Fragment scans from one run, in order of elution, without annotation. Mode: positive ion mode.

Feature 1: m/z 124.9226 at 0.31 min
peak_list:
  55.9349: 28
  79.0544: 32
  81.0530: 17
  84.0930: 14
  84.9597: 23
  97.0077: 29
  102.0221: 78
  110.0474: 100
  111.0228: 29
  116.9721: 49
  120.0323: 41
  124.9230: 18

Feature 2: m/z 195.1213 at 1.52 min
peak_list:
  58.0657: 17
  62.9190: 6
  135.0443: 17
  136.0473: 42
  195.1212: 100

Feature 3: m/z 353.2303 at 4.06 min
peak_list:
  56.0097: 6
  65.0321: 5
  84.0811: 14
  127.8838: 7
  131.0843: 6
  135.1647: 6
  147.1175: 7
  240.8482: 9
  287.9074: 8
  309.2148: 25
  335.2372: 9
  353.2292: 100

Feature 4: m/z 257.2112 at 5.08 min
peak_list:
  57.0704: 47
  67.0547: 11
  71.0859: 25
  81.0701: 17
  83.0857: 16
  85.1014: 15
  95.0856: 44
  109.1013: 36
  147.1168: 17
  149.1327: 11
  161.1324: 27
  175.1478: 13
  183.1744: 11
  257.2076: 100

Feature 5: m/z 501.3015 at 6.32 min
peak_list:
  52.9571: 4
  86.0967: 6
  106.0861: 12
  109.9878: 4
  166.8344: 4
  501.3034: 100

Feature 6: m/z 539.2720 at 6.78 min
peak_list:
  70.0439: 1
  124.9374: 5
  180.9137: 1
  198.9743: 100
  214.9892: 2
  216.9848: 2
  385.2656: 1
  447.2247: 52
  486.1783: 1
  499.9258: 1
  537.1273: 1
  539.2701: 12

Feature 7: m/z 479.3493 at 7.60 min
peak_list:
  62.9821: 67
  80.8933: 18
  111.0760: 20
  124.9374: 30
  156.9642: 54
  231.2633: 22
  443.3521: 26
  447.2240: 100
  461.3709: 23

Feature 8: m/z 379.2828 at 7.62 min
peak_list:
  81.0702: 11
  86.0602: 13
  93.0698: 7
  95.0857: 8
  109.1011: 8
  119.0854: 12
  121.1015: 9
  128.1382: 8
  263.2559: 9
  305.2470: 13
  310.7669: 8
  347.2583: 19
  379.2828: 100

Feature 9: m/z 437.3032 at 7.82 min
peak_list:
  69.0704: 9
  95.0856: 11
  107.0857: 11
  109.1012: 7
  112.9998: 11
  121.1017: 8
  131.0854: 7
  133.1024: 7
  173.1335: 7
  187.1490: 11
  189.1636: 8
  201.1638: 8
  215.1808: 7
  437.3003: 100

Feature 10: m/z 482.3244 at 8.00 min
peak_list:
  175.0361: 100
  305.0109: 48
  398.1308: 57

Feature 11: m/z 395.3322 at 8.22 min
peak_list:
  81.0701: 28
  83.0856: 16
  93.0700: 16
  95.0857: 40
  97.1015: 19
  105.0701: 18
  107.0856: 20
  109.1013: 28
  121.1011: 18
  123.1169: 16
  133.1010: 30
  157.1013: 18
  377.3193: 19
  395.3344: 100

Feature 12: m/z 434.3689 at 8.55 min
peak_list:
  104.9354: 4
  137.9952: 4
  286.7036: 4
  434.3697: 100

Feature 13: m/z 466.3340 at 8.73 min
peak_list:
  69.9854: 49
  98.9520: 53
  108.1445: 49
  159.0413: 100
  184.7904: 47
  312.3287: 61

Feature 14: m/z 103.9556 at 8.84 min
peak_list:
  58.0656: 11
  60.0813: 4
  61.0402: 2
  62.9295: 100

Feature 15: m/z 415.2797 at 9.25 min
peak_list:
  104.9924: 53
  119.0856: 100
  131.1470: 4
  183.8644: 4
  314.2230: 5
  331.2770: 4
  355.2599: 5
  415.2792: 33

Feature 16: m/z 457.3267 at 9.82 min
peak_list:
  104.9924: 100
  119.0080: 12
  397.3070: 6
  457.3265: 76

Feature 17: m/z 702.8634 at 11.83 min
peak_list:
  90.8879: 2
  90.9766: 49
  91.8639: 2
  112.0066: 2
  125.0108: 2
  133.8213: 2
  158.9641: 59
  200.8315: 2
  226.9515: 100
  294.9395: 5
  362.9250: 14
  384.7375: 2
  679.1628: 2

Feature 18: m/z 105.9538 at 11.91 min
peak_list:
  60.9869: 7
  64.9276: 82
  65.0264: 1
  78.9972: 15
  97.0077: 100
  99.0033: 10
  100.9993: 2

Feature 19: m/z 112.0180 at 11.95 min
peak_list:
  59.9307: 1
  70.9421: 67
  71.9405: 5
  79.9966: 2
  88.0043: 13
  88.9524: 39
  89.0020: 100
  97.0096: 5
  98.0073: 52
  106.9630: 9
  107.0125: 3

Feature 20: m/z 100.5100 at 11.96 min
peak_list:
  57.9353: 31
  58.9431: 11
  59.0608: 6
  59.9307: 100
  72.0810: 1
  72.9374: 32
  74.9356: 2
  75.9456: 14
  88.0043: 2
  89.0020: 27
  90.9478: 17
  93.9560: 12
  98.0073: 14
  98.9614: 2

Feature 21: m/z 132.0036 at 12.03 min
peak_list:
  62.9295: 50
  72.9374: 100
  88.0043: 50
  89.0020: 20
  90.9033: 49
  90.9477: 60
  97.0093: 31
  98.0073: 11
  99.0032: 46
  108.9582: 17
  113.9637: 61
  115.9641: 9
  121.9661: 44
  122.0192: 95

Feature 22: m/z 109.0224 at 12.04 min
peak_list:
  51.9405: 2
  67.9352: 83
  68.9430: 5
  72.9374: 14
  74.9979: 2
  77.0012: 8
  77.9989: 11
  85.9455: 4
  86.0064: 73
  87.0041: 100
  90.9477: 10
  95.0117: 6
  96.0092: 10
  103.9562: 2

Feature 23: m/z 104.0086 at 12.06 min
peak_list:
  58.0656: 2
  60.9869: 6
  62.9295: 32
  78.9972: 15
  97.0077: 100
  99.0033: 8

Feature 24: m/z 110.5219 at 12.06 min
peak_list:
  68.9353: 1
  68.9430: 1
  72.9374: 6
  77.9989: 15
  87.0041: 100
  88.0042: 8
  90.9477: 4
  96.0093: 7
  97.0095: 4
  108.9583: 2

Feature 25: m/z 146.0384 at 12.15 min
peak_list:
  55.9348: 8
  62.9294: 7
  64.9276: 13
  90.9479: 5
  97.0078: 22
  102.9891: 6
  118.9675: 15
  121.9660: 34
  122.0192: 100
  122.9695: 15
  123.0229: 84
  123.9644: 68
  124.0149: 58
  142.0250: 6

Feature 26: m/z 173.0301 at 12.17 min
peak_list:
  90.9031: 4
  94.0605: 2
  97.0074: 2
  99.0034: 11
  120.0100: 2
  122.0192: 64
  131.9297: 4
  131.9740: 4
  132.0038: 11
  140.8694: 2
  148.9769: 2
  149.9403: 19
  149.9850: 4
  150.0142: 100

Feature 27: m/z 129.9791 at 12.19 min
peak_list:
  70.9422: 7
  71.9296: 4
  77.9990: 9
  86.0065: 5
  87.0041: 100
  88.9526: 14
  96.0094: 10
  97.0076: 30
  106.9631: 3
  107.9501: 4
  111.9682: 6
  113.9637: 27
  120.0236: 7
  125.9610: 6

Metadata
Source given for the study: environmental samples
Acquired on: Q Exactive
Method: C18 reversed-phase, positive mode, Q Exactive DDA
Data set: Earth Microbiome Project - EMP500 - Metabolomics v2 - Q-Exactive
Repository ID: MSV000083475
